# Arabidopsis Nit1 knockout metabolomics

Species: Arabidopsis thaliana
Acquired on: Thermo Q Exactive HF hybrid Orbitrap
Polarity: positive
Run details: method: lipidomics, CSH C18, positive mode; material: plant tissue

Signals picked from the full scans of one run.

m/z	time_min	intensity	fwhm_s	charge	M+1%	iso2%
218.147	7.46	2.4e6	4	-	-	-
747.682	7.46	2.3e6	4	1	66	21
162.149	7.46	1.8e6	3	-	-	-
313.274	7.46	1.7e6	3	-	-	-
341.306	7.46	1.7e6	4	-	-	-
409.384	7.46	1.5e6	4	1	36	-
341.321	7.46	1.2e6	2	-	-	-
674.610	7.46	1.2e6	3	1	57	-
657.582	7.46	1.1e6	2	1	21	-
593.277	7.46	1.1e6	4	1	21	-
162.153	7.46	1.0e6	3	-	-	-
149.133	7.46	1.0e6	2	-	-	-
162.400	7.46	9.4e5	3	-	-	-
642.604	7.46	8.5e5	4	-	-	-
909.530	7.46	8.1e5	3	-	-	-
764.636	7.46	7.7e5	3	-	-	-
217.195	7.46	7.7e5	4	-	-	-
189.164	7.46	7.4e5	3	-	-	-
273.258	7.46	6.8e5	2	-	-	-
856.550	7.46	6.3e5	5	-	-	-
531.493	7.46	6.1e5	2	-	-	-
205.196	7.46	6.0e5	4	-	-	-
259.242	7.46	5.9e5	4	-	-	-
327.305	7.46	5.8e5	3	-	-	-
405.280	7.46	5.7e5	3	-	-	-
203.180	7.46	5.4e5	2	-	-	-
413.802	7.46	5.3e5	4	-	-	-
543.494	7.46	5.3e5	2	-	-	-
870.567	7.46	5.2e5	4	-	-	-
177.164	7.46	5.2e5	3	-	-	-
163.148	7.46	5.1e5	3	-	-	-
191.180	7.46	6.4e5	2	-	-	-
463.431	7.46	6.1e5	3	-	-	-
716.641	7.48	3.0e6	4	1	49	11
1000.759	7.48	1.1e6	3	1	53	-
816.724	7.48	9.9e5	3	1	51	-
404.779	7.48	7.5e5	6	-	-	-
573.489	7.48	6.9e5	3	-	-	-
900.669	7.48	5.0e5	2	1	45	-
721.597	7.49	3.3e6	6	1	46	13
870.696	7.49	2.5e6	4	1	60	-
1026.775	7.49	1.1e6	3	1	67	29
789.615	7.49	1.1e6	5	1	39	-
214.101	7.49	1.0e6	5	-	-	-
575.505	7.49	6.5e5	4	1	55	-
798.713	7.50	6.5e5	7	1	75	-
763.676	7.51	9.7e5	4	1	58	-
810.678	7.51	7.4e5	4	-	-	-
1051.729	7.51	5.8e5	4	1	89	-
788.605	7.52	1.5e6	5	-	-	-
830.667	7.52	5.8e5	3	1	65	-
620.578	7.53	4.7e6	4	1	47	12
647.460	7.53	2.1e6	4	1	53	9
692.657	7.54	1.8e6	4	1	44	14
646.593	7.54	1.5e6	4	1	60	-
714.638	7.54	1.0e6	4	1	55	-
802.633	7.54	5.1e5	4	1	51	-
699.645	7.54	4.9e5	3	1	41	-
739.638	7.56	6.3e5	4	1	60	-
688.623	7.56	4.5e6	4	1	50	13
680.599	7.56	2.4e6	4	1	60	-
214.101	7.58	1.1e6	14	-	-	-
878.707	7.59	1.0e6	5	1	57	18
744.594	7.59	8.7e5	4	1	56	-
279.153	7.59	6.5e5	4	-	-	-
856.727	7.60	7.5e5	4	-	-	-
747.682	7.61	1.5e6	4	1	56	19
684.652	7.61	1.5e6	4	1	44	13
805.685	7.61	1.3e6	3	1	55	19
706.634	7.61	1.1e6	3	1	49	-
765.692	7.61	5.2e5	4	1	72	-
1059.750	7.61	4.9e5	3	1	52	-
780.631	7.61	2.2e6	7	1	61	-
413.267	7.61	1.7e6	10	1	27	-
785.586	7.61	7.9e5	4	1	70	-
436.343	7.61	6.7e5	11	-	-	-
696.652	7.61	6.0e5	4	1	46	-
226.952	7.61	4.9e5	10	-	-	-
682.615	7.62	8.2e5	5	1	49	16
425.802	7.62	7.3e5	9	2	46	-
413.802	7.64	1.4e6	7	1	17	-
847.644	7.65	2.9e6	4	1	59	17
854.662	7.65	1.2e6	3	1	58	17
383.368	7.65	8.8e5	4	1	32	-
844.606	7.65	6.2e5	3	1	55	-
842.689	7.66	4.7e6	4	1	61	19
822.623	7.66	4.3e6	4	1	68	22
826.598	7.66	1.2e6	5	1	54	-
425.379	7.66	1.0e6	4	1	30	-
670.615	7.66	7.9e5	3	1	55	-
1030.643	7.66	7.2e5	3	1	91	36
653.588	7.66	6.8e5	3	1	56	-
414.304	7.67	8.7e5	5	-	-	-
789.594	7.67	1.2e6	6	1	56	23
859.644	7.67	1.0e6	4	1	53	-
716.641	7.67	8.5e5	3	1	48	-
1000.760	7.67	8.2e5	4	1	71	-
635.577	7.67	6.5e5	3	1	47	-
899.606	7.67	6.2e5	4	1	72	-
772.615	7.67	5.7e5	4	-	-	-
732.667	7.68	4.7e6	4	1	57	18
850.631	7.68	4.5e6	4	1	48	14
236.168	7.68	2.1e6	57	1	13	-
854.690	7.68	2.1e6	3	1	75	17
750.630	7.68	7.1e5	7	-	-	-
397.384	7.68	6.5e5	6	1	42	-
795.677	7.68	5.3e5	4	1	64	-
690.508	7.68	5.2e5	12	-	-	-
549.489	7.68	5.2e5	3	1	51	-
772.274	7.69	8.5e5	4	1	75	66
407.368	7.69	8.2e5	6	-	-	-
214.106	7.69	5.3e5	7	-	-	-
177.164	7.69	5.0e5	5	-	-	-
151.076	7.69	3.7e6	4	1	10	-
192.163	7.69	2.0e6	4	2	15	-
192.169	7.69	1.3e6	4	2	18	-
214.102	7.69	1.2e6	11	-	-	-
192.414	7.69	1.2e6	4	-	-	-
392.778	7.69	7.8e5	4	-	-	-
192.420	7.69	7.4e5	4	-	-	-
191.107	7.69	6.0e5	4	-	-	-
766.653	7.70	1.5e6	5	1	64	-
812.656	7.70	4.8e5	4	1	56	-
908.718	7.71	2.3e6	3	1	69	23
887.738	7.71	1.8e6	4	1	33	-
817.728	7.71	7.2e5	3	-	-	-
522.562	7.72	8.2e5	3	1	37	-
214.074	7.72	6.8e5	18	-	-	-
886.736	7.73	3.4e6	3	-	-	-
653.564	7.73	2.4e6	3	1	48	15
892.245	7.73	1.8e6	3	1	91	73
448.841	7.73	1.6e6	4	2	52	-
162.149	7.73	1.5e6	3	-	-	-
882.028	7.73	1.3e6	2	2	83	-
209.081	7.73	1.2e6	2	-	-	-
281.165	7.73	1.1e6	53	-	-	-
162.153	7.73	1.1e6	3	-	-	-
816.723	7.73	9.8e5	3	-	-	-
896.673	7.73	9.5e5	3	1	61	-
872.619	7.73	7.9e5	3	-	-	-
162.400	7.73	7.0e5	3	-	-	-
769.489	7.73	6.6e5	9	1	45	-
895.539	7.73	6.1e5	4	-	-	-
676.640	7.73	6.0e5	1	1	47	-
409.384	7.73	6.0e5	4	1	39	-
751.713	7.73	5.9e5	3	-	-	-
167.034	7.73	5.6e5	2	-	-	-
686.669	7.73	5.5e5	2	-	-	-
463.431	7.73	5.4e5	3	-	-	-
714.509	7.73	5.3e5	2	-	-	-
531.493	7.73	5.2e5	3	-	-	-
426.304	7.73	4.9e5	2	-	-	-
162.404	7.73	4.9e5	2	-	-	-
633.544	7.76	1.1e6	3	1	47	-
214.106	7.76	5.4e5	13	-	-	-
800.729	7.77	1.1e6	4	-	-	-
628.589	7.78	6.3e5	3	1	44	-
646.594	7.78	8.5e5	6	1	56	-
805.685	7.78	8.2e5	3	1	54	-
801.733	7.79	6.2e5	4	-	-	-
325.221	7.80	5.8e5	8	-	-	-
722.647	7.80	9.4e5	3	1	44	15
821.628	7.80	8.1e5	3	-	-	-
835.644	7.82	4.1e6	3	1	55	14
830.689	7.82	3.3e6	3	1	54	19
775.680	7.82	2.2e6	3	1	65	16
413.267	7.82	1.8e6	7	1	23	-
392.779	7.82	1.4e6	5	-	-	-
302.145	7.82	1.4e6	7	-	-	-
749.625	7.82	1.3e6	3	-	-	-
395.368	7.82	1.3e6	4	1	33	-
789.618	7.82	1.2e6	3	1	51	17
770.725	7.82	1.1e6	4	1	48	19
191.071	7.82	8.4e5	2	-	-	-
785.665	7.82	7.4e5	3	1	47	24
694.673	7.82	6.7e5	4	1	58	-
1164.842	7.82	6.3e5	4	-	-	-
806.534	7.82	4.9e5	4	1	46	-
735.688	7.82	4.9e5	4	-	-	-
816.674	7.82	4.8e5	4	-	-	-
141.001	7.85	4.3e6	17	1	7	-
214.102	7.85	1.3e6	9	-	-	-
632.599	7.86	9.9e5	3	1	54	16
397.384	7.87	4.9e6	3	1	32	4
782.646	7.87	2.7e6	3	1	58	-
690.639	7.87	2.4e6	4	1	46	10
813.623	7.87	1.8e6	4	1	62	21
1002.776	7.87	1.1e6	4	1	66	31
854.665	7.87	1.0e6	4	1	61	-
575.504	7.87	7.4e5	4	1	56	-
765.618	7.87	5.5e5	4	1	73	-
787.601	7.87	5.3e5	4	1	56	-
680.657	7.87	1.7e6	4	1	44	13
747.609	7.87	9.3e5	4	1	61	-
425.290	7.87	5.2e5	3	-	-	-
214.080	7.88	1.6e6	17	-	-	-
409.384	7.88	7.6e5	5	1	36	-
586.593	7.90	9.2e5	3	1	51	-
710.667	7.91	2.8e6	6	1	56	13
896.675	7.91	1.1e6	2	1	60	-
597.489	7.91	1.0e6	3	1	39	-
595.473	7.91	1.0e6	3	1	33	-
808.550	7.91	7.1e5	5	-	-	-
551.556	7.91	6.6e5	4	1	47	-
715.641	7.91	5.6e5	5	-	-	-
670.614	7.91	5.3e5	2	-	-	-
702.638	7.91	5.3e5	3	1	50	-
214.102	7.92	1.2e6	4	-	-	-
226.561	7.93	3.4e6	3	1	13	-
957.273	7.93	3.1e6	3	1	90	92
226.811	7.93	3.0e6	3	-	-	-
933.273	7.93	2.8e6	3	1	86	74
227.061	7.93	2.7e6	3	2	28	-
226.568	7.93	2.1e6	3	-	-	-
907.346	7.93	1.9e6	3	1	90	46
226.818	7.93	1.8e6	3	-	-	-
784.662	7.93	1.8e6	3	1	53	-
227.311	7.93	1.6e6	3	-	-	-
227.068	7.93	1.6e6	3	2	27	-
732.648	7.93	1.5e6	4	1	52	-
789.618	7.93	1.3e6	3	1	61	12
891.240	7.93	1.1e6	4	1	87	71
227.318	7.93	9.1e5	3	-	-	-
907.398	7.93	9.0e5	3	1	89	-
976.338	7.93	8.3e5	3	1	96	101
413.267	7.98	2.4e6	7	1	28	-
131.163	7.98	2.0e6	3	-	-	-
842.665	7.98	1.1e6	4	1	41	-
650.625	7.98	8.9e5	2	1	57	-
436.343	7.98	6.6e5	7	-	-	-
766.652	7.98	6.5e5	7	-	-	-
747.683	7.98	6.3e5	2	-	-	-
815.745	7.98	5.9e5	3	1	74	-
739.601	7.98	5.9e5	2	1	45	-
805.684	7.98	5.7e5	2	1	58	-
1035.748	7.98	5.4e5	4	-	-	-
873.747	7.98	5.4e5	3	-	-	-
216.923	7.98	4.8e5	7	-	-	-
636.573	8.00	7.7e5	5	1	47	-
226.952	8.00	4.8e5	7	-	-	-
922.733	8.01	2.6e6	4	1	62	22
878.521	8.01	7.8e5	3	2	119	-
900.751	8.03	2.6e6	5	1	58	15
623.683	8.03	7.1e5	4	1	38	-
214.074	8.04	5.4e5	3	-	-	-
784.661	8.06	2.2e6	3	1	58	18
862.693	8.06	9.0e5	3	1	59	17
670.636	8.07	4.7e6	4	1	38	10
819.627	8.07	2.5e6	4	1	67	20
663.534	8.07	2.3e6	4	1	47	17
160.648	8.07	1.7e6	3	-	-	-
823.643	8.07	1.7e6	7	1	49	21
669.616	8.07	1.4e6	3	-	-	-
883.037	8.07	1.2e6	3	2	157	-
1022.789	8.07	1.2e6	3	1	52	12
151.889	8.07	1.1e6	3	-	-	-
715.547	8.07	1.1e6	5	1	42	-
160.652	8.07	1.1e6	3	-	-	-
197.081	8.07	7.9e5	3	-	-	-
160.899	8.07	7.0e5	3	-	-	-
151.893	8.07	6.8e5	3	-	-	-
161.887	8.07	4.8e5	4	-	-	-
383.368	8.08	3.9e6	4	1	32	-
830.689	8.10	3.3e6	4	1	57	20
844.704	8.10	1.1e6	5	1	68	28
395.368	8.10	1.0e6	4	1	23	-
423.399	8.10	7.3e5	5	-	-	-
760.662	8.10	5.9e5	6	1	65	-
401.290	8.10	5.8e5	4	-	-	-
705.519	8.11	5.6e5	7	-	-	-
131.163	8.12	2.0e6	18	-	-	-
835.643	8.12	1.3e6	4	1	55	-
749.625	8.12	1.2e6	4	1	61	18
765.619	8.12	6.9e5	4	1	41	-
730.651	8.12	6.3e5	12	-	-	-
849.660	8.14	7.0e5	3	1	62	11
708.630	8.14	7.0e5	4	1	65	-
141.001	8.16	4.4e6	27	-	-	-
214.080	8.16	1.6e6	18	-	-	-
214.102	8.16	1.4e6	17	-	-	-
214.106	8.16	5.8e5	8	-	-	-
226.952	8.18	5.1e5	7	-	-	-
413.267	8.18	1.7e6	6	1	27	-
951.727	8.18	6.2e5	4	1	72	25
966.265	8.21	1.2e6	3	1	80	67
710.646	8.21	6.0e5	4	1	47	-
150.027	8.23	2.9e6	26	-	-	-
846.294	8.24	1.4e6	3	1	78	67
784.550	8.24	7.5e5	6	1	41	-
688.641	8.24	4.9e6	3	1	53	12
597.489	8.24	3.1e6	4	1	41	-
595.472	8.24	6.0e5	4	-	-	-
599.504	8.25	6.4e5	5	1	41	-
214.102	8.26	1.3e6	7	-	-	-
646.615	8.26	1.5e6	4	1	48	-
214.074	8.26	5.7e5	12	-	-	-
401.290	8.28	3.4e6	4	1	27	-
479.393	8.28	6.5e5	8	-	-	-
208.172	8.28	6.4e5	3	-	-	-
383.368	8.28	5.3e5	4	-	-	-
924.746	8.29	5.4e5	2	1	65	-
695.614	8.30	4.3e6	5	1	51	15
425.378	8.30	3.6e6	4	1	29	-
553.441	8.30	3.1e6	5	1	38	10
663.609	8.30	2.1e6	4	1	49	-
839.666	8.30	2.0e6	5	-	-	-
812.582	8.30	1.7e6	5	-	-	-
768.724	8.30	1.3e6	4	1	39	-
444.375	8.30	5.5e5	5	-	-	-
703.602	8.30	5.1e5	3	-	-	-
268.219	8.30	1.5e6	3	2	40	-
134.359	8.30	8.4e5	5	-	-	-
413.321	8.30	7.5e5	5	-	-	-
229.196	8.30	6.9e5	5	-	-	-
134.362	8.30	5.8e5	4	-	-	-
445.383	8.30	5.2e5	2	-	-	-
177.164	8.31	2.8e6	5	1	16	-
407.368	8.31	2.7e6	5	1	29	-
673.593	8.31	1.0e6	4	1	42	-
147.117	8.31	1.0e6	4	-	-	-
744.702	8.31	9.9e5	4	-	-	-
295.227	8.31	5.8e5	5	-	-	-
462.857	8.31	5.1e5	2	-	-	-
200.074	8.32	9.0e5	55	-	-	-
882.734	8.32	8.9e5	4	1	60	-
813.585	8.32	8.7e5	4	-	-	-
573.539	8.32	5.3e5	4	-	-	-
329.321	8.32	5.2e5	2	-	-	-
173.133	8.32	5.1e5	5	-	-	-
215.180	8.33	5.9e5	5	-	-	-
381.352	8.33	4.3e6	4	1	29	-
327.305	8.33	4.2e6	4	1	26	-
737.601	8.33	3.8e6	5	1	45	-
203.180	8.33	3.4e6	5	1	14	-
189.164	8.33	3.2e6	5	1	16	-
863.675	8.33	3.1e6	3	1	63	19
395.368	8.33	3.1e6	5	1	39	-
599.555	8.33	3.1e6	4	1	47	-
205.195	8.33	2.7e6	4	1	10	-
463.431	8.33	2.5e6	4	1	36	-
231.211	8.33	2.4e6	5	-	-	-
245.227	8.33	2.3e6	4	-	-	-
285.258	8.33	2.2e6	4	1	29	-
391.336	8.33	2.1e6	4	1	36	-
749.623	8.33	1.9e6	5	1	69	-
712.641	8.33	1.9e6	3	1	47	-
257.227	8.33	1.8e6	4	-	-	-
325.289	8.33	1.8e6	4	1	18	-
271.242	8.33	1.7e6	4	-	-	-
421.384	8.33	1.5e6	5	-	-	-
137.133	8.33	1.3e6	4	-	-	-
449.415	8.33	1.2e6	5	-	-	-
457.384	8.33	1.0e6	3	-	-	-
159.117	8.33	9.1e5	2	-	-	-
133.101	8.33	9.0e5	4	-	-	-
557.508	8.33	8.5e5	3	-	-	-
595.488	8.33	8.0e5	4	-	-	-
180.403	8.33	7.8e5	4	-	-	-
145.101	8.33	7.1e5	4	-	-	-
354.324	8.33	7.0e5	3	-	-	-
450.418	8.33	7.0e5	2	-	-	-
769.488	8.33	6.8e5	4	-	-	-
543.493	8.33	6.8e5	4	-	-	-
123.117	8.33	6.6e5	3	-	-	-
435.399	8.33	6.6e5	3	-	-	-
571.524	8.33	6.3e5	3	-	-	-
287.274	8.33	6.2e5	4	-	-	-
151.148	8.33	6.0e5	3	-	-	-
315.305	8.33	6.0e5	5	-	-	-
128.062	8.33	5.9e5	3	-	-	-
517.478	8.33	5.9e5	4	-	-	-
131.086	8.33	5.5e5	2	-	-	-
477.446	8.34	5.2e6	4	1	43	4
409.383	8.34	4.4e6	5	1	35	-
217.195	8.34	4.1e6	4	1	23	-
179.420	8.34	3.7e6	4	-	-	-
149.133	8.34	3.5e6	5	1	10	-
191.180	8.34	3.0e6	5	1	18	-
531.493	8.34	2.8e6	4	1	50	-
259.242	8.34	2.8e6	4	1	22	-
273.258	8.34	2.5e6	5	1	25	-
163.148	8.34	2.4e6	4	-	-	-
545.509	8.34	2.1e6	4	1	45	-
313.289	8.34	1.7e6	3	-	-	-
743.682	8.34	1.7e6	5	-	-	-
135.117	8.34	1.4e6	5	-	-	-
461.415	8.34	1.3e6	3	-	-	-
475.430	8.34	1.2e6	3	1	22	-
355.336	8.34	1.2e6	4	1	24	-
339.305	8.34	1.2e6	4	1	30	-
491.462	8.34	1.2e6	3	1	49	-
161.133	8.34	1.1e6	5	-	-	-
489.446	8.34	1.1e6	5	-	-	-
219.211	8.34	1.1e6	4	-	-	-
393.352	8.34	1.0e6	4	-	-	-
170.405	8.34	1.0e6	4	-	-	-
367.337	8.34	7.5e5	4	-	-	-
745.707	8.34	7.3e5	4	-	-	-
871.572	8.34	7.2e5	3	-	-	-
422.387	8.34	7.1e5	2	-	-	-
